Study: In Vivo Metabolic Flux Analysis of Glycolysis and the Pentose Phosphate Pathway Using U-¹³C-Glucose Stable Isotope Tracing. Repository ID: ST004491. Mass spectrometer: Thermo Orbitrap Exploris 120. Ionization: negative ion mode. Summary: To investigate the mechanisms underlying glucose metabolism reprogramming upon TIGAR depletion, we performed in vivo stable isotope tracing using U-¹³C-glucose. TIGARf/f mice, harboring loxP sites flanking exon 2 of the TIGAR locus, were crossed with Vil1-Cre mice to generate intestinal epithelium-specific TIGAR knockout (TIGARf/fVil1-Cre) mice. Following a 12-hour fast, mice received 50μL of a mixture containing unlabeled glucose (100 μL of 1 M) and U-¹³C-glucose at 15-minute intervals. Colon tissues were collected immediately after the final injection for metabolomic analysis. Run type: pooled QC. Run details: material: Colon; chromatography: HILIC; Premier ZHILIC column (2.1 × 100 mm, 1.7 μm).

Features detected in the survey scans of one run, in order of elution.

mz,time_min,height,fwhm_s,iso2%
259.0129,4.45,3.3e5,4,-
618.2405,4.45,2.0e5,2,-
875.3432,4.45,1.7e5,2,-
111.0200,4.45,1.3e5,5,-
272.0863,4.45,1.2e6,4,-
129.0193,4.45,7.8e5,2,-
187.1087,4.45,3.9e5,4,-
230.1146,4.45,2.9e5,3,-
262.0544,4.46,2.0e5,4,-
274.0447,4.46,1.7e5,3,-
314.1334,4.46,1.6e5,2,-
145.0982,4.46,1.6e5,4,-
216.0237,4.47,6.8e5,5,-
186.0383,4.47,5.6e5,5,-
213.0492,4.47,2.4e5,6,-
247.0337,4.47,1.8e5,4,-
280.0203,4.47,1.3e5,3,-
307.0670,4.48,1.2e6,3,-
189.0128,4.48,1.1e6,4,-
196.0284,4.48,2.7e5,3,-
446.1515,4.48,4.7e5,5,-
161.9939,4.48,1.6e5,5,-
136.8917,4.48,1.5e5,4,-
218.0108,4.48,1.4e5,2,-
134.8946,4.49,3.8e5,4,-
194.9058,4.50,7.0e5,4,-
116.9285,4.51,1.3e6,4,-
71.0138,4.51,6.4e5,2,-
146.9660,4.51,2.5e5,4,-
404.1045,4.52,7.9e5,3,-
85.0294,4.52,9.3e5,2,-
377.0854,4.52,8.4e5,4,-
278.9812,4.52,4.3e5,6,-
473.1623,4.52,2.5e5,6,-
393.0763,4.52,1.4e5,2,-
117.0191,4.53,9.4e5,2,-
408.1622,4.53,6.1e5,3,-
103.0037,4.53,4.9e5,5,-
379.0825,4.53,3.3e5,5,-
282.9577,4.53,1.6e5,3,-
199.0014,4.54,5.7e5,3,-
323.1461,4.54,4.5e5,3,-
281.0042,4.54,3.9e5,2,-
230.5296,4.54,3.7e5,3,-
72.9931,4.54,3.2e5,5,-
713.2618,4.54,3.0e5,4,-
80.9168,4.54,2.4e5,4,-
639.1864,4.54,2.3e5,2,-
143.0350,4.54,2.3e5,4,-
148.0615,4.54,2.2e5,3,-
81.0346,4.54,2.1e5,3,-
197.1548,4.54,1.7e5,10,-
298.9318,4.54,1.5e5,4,-
96.9696,4.55,1.3e6,2,-
367.1050,4.55,1.3e6,3,-
98.0611,4.55,9.7e5,2,-
178.0721,4.55,8.6e5,4,-
390.1017,4.55,7.4e5,3,-
127.0513,4.55,6.3e5,4,-
78.9590,4.55,5.9e5,3,-
166.9752,4.55,5.8e5,3,-
232.0939,4.55,5.6e5,3,-
293.1763,4.55,4.9e5,3,-
306.0766,4.55,4.9e5,3,-
341.0297,4.55,4.7e5,2,-
169.0118,4.55,4.7e5,3,-
284.0988,4.55,4.4e5,4,-
298.0237,4.55,4.3e5,4,-
238.1561,4.55,3.8e5,2,-
173.0933,4.55,3.8e5,4,-
135.0424,4.55,3.3e5,5,-
160.0615,4.55,3.3e5,4,-
341.1089,4.55,3.1e5,7,-
244.1304,4.55,3.0e5,2,-
210.0384,4.55,2.5e5,3,-
526.1077,4.55,2.5e5,2,-
168.0780,4.55,2.2e5,4,-
131.0351,4.55,2.1e5,5,-
221.1546,4.55,1.8e5,3,-
200.9548,4.55,1.6e5,4,-
251.0148,4.55,1.6e5,4,-
236.9711,4.55,1.5e5,12,-
282.2522,4.55,1.4e5,4,-
225.0617,4.55,1.4e5,5,-
126.0033,4.55,1.3e5,2,-
154.0622,4.55,1.3e6,4,-
359.1194,4.55,1.1e6,3,-
201.0711,4.55,1.1e6,4,20
327.0867,4.55,9.7e5,3,-
118.0510,4.55,7.2e5,4,-
253.0564,4.55,6.3e5,4,-
97.0295,4.55,6.0e5,3,-
305.0232,4.55,4.4e5,4,-
113.0244,4.55,4.1e5,3,-
222.0618,4.55,4.0e5,3,-
78.9189,4.55,2.9e5,4,-
223.0201,4.55,2.8e5,11,-
109.0408,4.55,2.7e5,3,-
163.0249,4.55,2.6e5,5,-
299.1359,4.55,2.0e5,4,-
166.9836,4.55,2.0e5,4,-
225.0991,4.55,2.0e5,2,-
236.1055,4.55,1.9e5,4,-
483.9993,4.55,1.8e5,3,-
481.0003,4.55,1.7e5,2,-
346.0548,4.55,1.6e5,3,-
152.9958,4.56,4.3e5,2,-
265.1479,4.56,4.0e5,3,-
253.1445,4.56,3.5e5,4,-
486.9991,4.56,3.3e5,3,-
366.1091,4.56,3.2e5,3,-
237.0915,4.56,2.8e5,2,-
330.0808,4.56,2.6e5,4,-
221.0123,4.56,2.4e5,3,-
96.0203,4.56,2.4e5,4,-
484.9993,4.56,2.3e5,3,-
298.1297,4.56,2.0e5,5,-
295.9948,4.56,2.0e5,4,-
387.0260,4.56,2.0e5,6,-
100.0404,4.56,1.9e5,3,-
142.0511,4.56,1.9e5,4,-
166.0544,4.56,1.8e5,3,-
105.0194,4.56,1.6e5,4,-
130.9986,4.56,1.6e5,11,-
269.1394,4.56,1.3e5,5,-
73.0295,4.57,7.6e5,5,-
234.9758,4.57,3.0e5,17,-
112.0516,4.58,5.5e5,6,-
145.0142,4.58,2.1e5,10,-
130.0873,4.58,2.0e5,50,-
209.0302,4.58,1.6e5,5,-
535.5852,4.58,1.3e5,4,-
93.0207,4.58,1.2e6,2,-
116.0717,4.58,3.9e5,3,-
84.9906,4.58,3.5e5,1,-
145.0268,4.58,3.2e5,1,-
417.5712,4.58,2.4e5,5,-
116.9725,4.58,1.7e5,5,-
189.0128,4.59,1.5e5,4,-
261.0285,4.61,2.5e5,3,-
183.9863,4.61,2.2e5,12,-
213.9969,4.61,1.3e5,11,-
241.0118,4.61,1.3e5,3,-
146.9659,4.62,3.4e5,12,-
195.9058,4.62,1.9e5,4,-
272.8831,4.63,2.2e5,4,-
88.0404,4.64,3.4e5,3,-
234.9835,4.64,1.6e5,9,-
85.0295,4.65,5.4e5,2,-
258.9917,4.65,2.2e5,4,-
115.0037,4.65,2.8e5,4,-
73.0295,4.65,2.3e5,31,-
74.0247,4.66,3.2e5,12,-
346.1118,4.66,1.3e5,4,-
264.1088,4.67,3.8e5,3,-
321.1302,4.67,2.4e5,4,-
215.0327,4.68,1.1e6,3,30
85.0295,4.68,7.3e5,4,-
120.0315,4.68,3.5e5,5,-
278.9810,4.68,2.7e5,4,-
115.0036,4.68,2.6e5,3,-
131.0462,4.68,2.6e5,2,-
178.0720,4.68,1.6e5,4,-
320.0921,4.69,2.8e5,3,-
116.9725,4.69,2.1e5,13,-
103.0037,4.69,1.6e5,16,-
99.0087,4.69,1.1e6,9,-
143.9914,4.70,2.0e5,14,-
88.0403,4.71,3.4e5,4,-
542.0695,4.73,3.3e5,3,-
256.0914,4.74,5.6e5,4,-
259.0659,4.74,3.1e5,4,-
371.1659,4.74,2.5e5,3,-
232.0470,4.74,1.7e5,4,-
196.0703,4.74,1.3e5,3,-
129.0193,4.76,1.3e6,2,-
141.0169,4.76,1.2e6,2,-
791.1397,4.76,1.4e5,3,-
337.0776,4.77,7.7e5,3,-
88.0404,4.77,3.5e5,8,-
286.0602,4.78,1.4e6,3,4
610.0357,4.78,1.1e6,3,12
134.8947,4.78,1.1e6,12,-
166.0179,4.78,6.2e5,3,-
676.0649,4.78,5.2e5,3,5
692.0389,4.78,4.0e5,4,13
83.0138,4.78,2.3e5,10,-
246.9918,4.78,2.3e5,3,-
616.0435,4.78,2.3e5,3,-
774.0419,4.78,2.1e5,4,15
602.0485,4.78,1.8e5,3,-
135.8948,4.78,1.5e5,10,-
129.0193,4.79,1.2e6,6,-
195.9058,4.79,3.9e5,8,-
117.9287,4.79,3.1e5,9,-
758.0678,4.79,2.4e5,4,-
348.0873,4.79,2.3e5,2,-
632.0173,4.79,2.0e5,4,-
176.8953,4.79,1.7e5,8,-
400.0795,4.80,2.9e5,3,-
416.0534,4.80,1.5e5,3,-
226.9964,4.80,1.3e5,20,-
154.9474,4.81,4.8e5,15,-
172.9579,4.81,2.9e5,15,-
196.9943,4.81,1.6e5,9,-
232.9247,4.81,1.4e5,8,-
272.8832,4.82,4.1e5,8,-
299.0264,4.84,8.8e5,2,-
410.5633,4.84,8.4e5,4,-
272.0072,4.84,2.8e5,2,-
631.0668,4.84,1.6e5,5,-
378.0549,4.84,1.6e5,3,-
473.0682,4.84,1.5e5,2,-
298.0238,4.84,9.7e5,10,-
533.0898,4.84,4.1e5,5,-
535.0842,4.84,3.1e5,33,-
786.1013,4.84,1.8e5,4,-
704.0980,4.85,1.1e6,4,13
290.0340,4.85,9.5e5,4,-
87.0088,4.85,8.8e5,5,-
360.0872,4.85,4.6e5,2,-
941.1355,4.85,4.5e5,4,-
171.0064,4.85,3.6e5,3,-
822.1343,4.85,3.2e5,4,-
85.0043,4.85,3.2e5,2,-
720.0720,4.85,2.6e5,3,-
344.0751,4.85,1.8e5,3,-
935.1242,4.85,1.5e5,3,-
844.1158,4.85,1.4e5,3,-
158.0459,4.86,1.3e6,3,-
881.1976,4.86,1.2e6,3,-
89.0244,4.86,1.0e6,9,-
78.9591,4.86,9.2e5,3,-
167.0462,4.86,7.2e5,3,-
115.0037,4.86,6.8e5,4,-
919.1523,4.86,6.7e5,3,15
111.0088,4.86,6.5e5,4,-
201.0711,4.86,5.7e5,3,-
311.9796,4.86,3.7e5,3,-
644.1596,4.86,3.6e5,2,-
215.0458,4.86,3.5e5,3,-
200.0564,4.86,2.9e5,4,-
78.9577,4.86,1.9e5,3,-
272.0888,4.86,1.5e5,3,-
666.1425,4.87,1.4e6,3,-
203.0868,4.87,1.0e6,4,-
903.1791,4.87,7.8e5,3,-
897.1706,4.87,6.6e5,3,-
682.1148,4.87,5.9e5,3,-
243.0274,4.87,4.8e5,3,-
701.0783,4.87,4.4e5,3,-
277.9527,4.87,3.5e5,3,-
245.1143,4.87,2.5e5,3,-
608.1504,4.87,2.2e5,3,-
700.0796,4.87,2.2e5,3,-
458.0834,4.87,1.6e5,3,-
312.0166,4.87,1.5e5,4,-
159.0299,4.87,1.5e5,11,-
256.2364,4.87,1.3e5,28,-
93.0206,4.87,1.1e6,2,-
112.0517,4.87,5.6e5,10,-
145.0268,4.87,4.3e5,3,-
925.1614,4.87,4.1e5,4,-
84.9906,4.87,3.8e5,2,-
160.0377,4.87,3.6e5,2,-
96.0203,4.87,3.1e5,2,-
80.0016,4.87,3.1e5,3,-
135.0424,4.87,3.0e5,2,-
362.0856,4.87,2.6e5,5,-
161.0217,4.87,2.4e5,3,-
121.0156,4.87,2.2e5,4,-
133.0269,4.87,2.0e5,4,-
957.1082,4.87,2.0e5,3,-
625.2574,4.88,1.2e6,3,8
549.0637,4.88,3.4e5,5,-
759.2441,4.88,2.7e5,3,-
556.1648,4.88,2.5e5,5,-
615.0928,4.88,1.4e5,4,-
296.0517,4.89,8.5e5,6,-
239.1150,4.89,6.5e5,3,-
887.2916,4.89,5.6e5,2,26
597.1915,4.89,2.6e5,2,-
435.1734,4.89,2.0e5,3,-
503.1762,4.89,1.4e5,2,-
525.1584,4.90,3.4e5,2,-
145.0142,4.90,2.0e5,4,-
547.1401,4.90,2.0e5,2,-
116.0353,4.90,1.7e5,2,-
672.2361,4.90,4.1e5,3,12
131.0350,4.90,3.8e5,3,-
407.0962,4.90,2.1e5,3,-
735.2313,4.90,2.0e5,3,26
270.1097,4.90,1.9e5,4,-
708.2124,4.90,1.6e5,3,35
87.0451,4.90,1.5e5,4,-
310.1021,4.91,8.8e5,3,-
445.1312,4.91,4.1e5,3,-
326.0761,4.91,3.0e5,3,-
382.1355,4.91,2.2e5,3,-
392.1051,4.91,2.2e5,3,-
418.1121,4.91,2.1e5,3,30
418.0926,4.91,1.5e5,4,-
99.0087,4.92,3.7e5,10,-
116.0353,4.92,3.6e5,2,-
236.0775,4.93,3.9e5,3,-
303.0326,4.93,3.3e5,2,-
325.0145,4.93,2.9e5,3,-
340.9885,4.93,1.3e5,3,-
273.8829,4.93,1.3e5,8,-
117.9287,4.94,3.1e5,4,-
176.8952,4.94,1.8e5,8,-
154.9474,4.95,6.1e5,8,-
141.0169,4.96,1.3e6,7,-
172.9579,4.96,4.1e5,8,-
655.1505,4.96,1.7e5,3,-
143.9914,4.96,1.7e5,7,-
161.0217,4.96,1.4e5,2,-
85.0043,4.97,2.8e5,6,-
201.0254,4.97,2.6e5,13,-
192.9114,4.97,1.6e5,9,-
305.0229,4.97,1.5e5,7,-
272.8832,4.97,5.4e5,8,-
195.9057,4.97,4.3e5,9,-
146.9659,4.97,4.0e5,7,-
255.0724,4.97,1.9e5,9,-
236.9528,4.97,1.9e5,8,-
299.0063,4.97,1.4e5,7,-
196.9943,4.98,1.9e5,8,-
217.0030,4.99,1.1e6,29,-
232.9246,4.99,1.8e5,7,-
611.2415,5.00,6.8e5,4,-
114.9341,5.00,1.4e5,9,-
154.0622,5.01,3.6e5,8,-
268.0859,5.01,1.5e5,3,-
196.9034,5.01,1.4e5,9,-
321.1303,5.01,8.0e5,2,-
350.0400,5.01,6.8e5,2,-
366.0143,5.01,5.0e5,2,-
432.0435,5.01,2.3e5,2,-
448.0177,5.01,1.9e5,2,-
134.8946,5.02,1.2e6,3,-
657.1236,5.02,1.1e6,2,-
673.0973,5.02,9.3e5,2,-
334.0714,5.02,6.0e5,3,-
136.8916,5.02,5.2e5,2,-
686.0991,5.02,3.9e5,4,-
679.1058,5.02,3.1e5,2,-
702.0726,5.02,1.8e5,3,-
245.1142,5.02,1.4e5,1,-
344.0321,5.03,1.3e6,3,-
290.0340,5.03,5.4e5,14,-
993.1819,5.03,3.7e5,2,-
964.2074,5.03,3.0e5,2,-
980.1781,5.03,2.5e5,2,-
404.0437,5.03,2.5e5,5,-
265.1479,5.03,1.7e5,2,-
76.5194,5.04,4.0e5,2,-
268.0757,5.04,3.3e5,5,-
70.5718,5.04,2.3e5,2,-
323.9966,5.04,1.8e5,5,-
223.0283,5.04,1.7e5,29,-
338.9885,5.04,1.7e5,5,-
362.9939,5.04,1.6e5,3,-
210.0884,5.04,1.1e6,3,-
307.9805,5.04,4.8e5,6,-
73.7913,5.04,4.1e5,3,-
197.0567,5.04,2.8e5,3,-
669.0793,5.04,2.7e5,3,-
305.0448,5.04,2.4e5,8,-
167.0462,5.04,1.6e5,3,-
572.2313,5.04,1.6e5,4,-
177.0338,5.05,1.2e6,3,-
112.0516,5.05,6.9e5,17,-
179.0461,5.05,6.3e5,3,-
982.2035,5.05,4.6e5,4,-
84.9906,5.05,4.5e5,3,-
96.0203,5.05,4.0e5,4,-
574.1556,5.05,3.8e5,3,-
161.0217,5.05,3.8e5,5,-
228.0989,5.05,3.0e5,3,-
242.0784,5.05,2.4e5,3,-
185.0568,5.05,2.3e5,2,-
361.9963,5.05,2.2e5,3,-
1004.1870,5.05,1.8e5,5,-
79.0176,5.05,1.3e5,2,-
129.0193,5.06,1.3e6,13,-
998.1766,5.06,2.9e5,3,-
366.9973,5.06,2.2e5,6,-
304.0610,5.06,2.2e5,7,-
1020.1567,5.06,2.0e5,4,-
960.2234,5.06,1.5e5,2,-
121.0293,5.06,1.4e5,6,-
80.0016,5.06,5.1e5,3,-
1000.2020,5.06,4.8e5,2,-
160.0377,5.06,4.3e5,3,-
194.9968,5.06,2.4e5,3,-
121.0156,5.06,2.4e5,3,-
231.0445,5.06,2.2e5,3,-
535.1510,5.06,2.1e5,2,-
406.0201,5.06,2.1e5,5,-
